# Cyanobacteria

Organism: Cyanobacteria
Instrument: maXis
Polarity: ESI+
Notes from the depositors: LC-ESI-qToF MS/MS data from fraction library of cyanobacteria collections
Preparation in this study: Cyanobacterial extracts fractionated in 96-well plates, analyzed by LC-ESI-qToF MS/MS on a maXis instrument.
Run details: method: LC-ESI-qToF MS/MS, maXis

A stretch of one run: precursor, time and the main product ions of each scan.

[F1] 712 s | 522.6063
(520.706,100), (519.685,24), (488.439,23), (446.333,23), (439.004,23), (320.945,25), (216.980,31).

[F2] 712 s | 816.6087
(814.832,51), (814.749,52), (705.648,71), (704.650,100), (685.599,67), (604.604,51), (550.540,49), (474.428,55), (227.004,55), (151.159,66).

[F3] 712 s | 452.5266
(450.502,85), (449.510,82), (414.475,67), (413.362,65), (386.269,64), (385.280,98), (382.390,82), (249.285,85), (207.761,75), (158.995,100).

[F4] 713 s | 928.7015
(926.894,66), (872.836,44), (871.835,47), (868.873,45), (819.709,42), (324.194,34), (323.191,100), (305.175,47), (277.172,50), (259.161,29).

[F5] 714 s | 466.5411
(466.544,100), (464.890,87), (433.222,92), (227.008,77), (177.169,79), (159.000,89).

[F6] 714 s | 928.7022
(926.889,100), (925.758,31), (872.851,28), (871.830,64), (759.675,29), (363.012,39), (323.188,97), (305.174,31), (287.155,27), (227.004,48).

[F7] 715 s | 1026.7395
(917.846,33), (419.289,37), (418.268,40), (400.265,41), (363.009,47), (355.247,31), (354.259,35), (351.189,72), (227.007,100), (146.150,35).

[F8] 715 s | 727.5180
(688.598,3), (687.602,14), (686.601,53), (685.597,100).

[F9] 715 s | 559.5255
(557.631,71), (518.408,79), (489.443,81), (424.247,77), (359.111,83), (295.001,69), (283.240,100), (282.149,71), (260.231,64), (183.121,76).

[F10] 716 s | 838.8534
(703.196,43), (635.174,17), (583.528,24), (567.158,36), (440.091,19), (431.117,17), (363.098,30), (227.060,100), (192.154,16), (159.039,22).

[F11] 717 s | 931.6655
(929.914,74), (928.908,100), (872.837,19), (871.837,56), (868.865,39), (760.675,19), (323.191,80), (305.177,41), (261.172,36), (227.007,18).

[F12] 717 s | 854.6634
(851.864,23), (747.688,20), (744.715,23), (743.696,25), (742.701,100), (631.554,26), (518.393,26), (363.010,29), (227.007,49), (189.190,26).
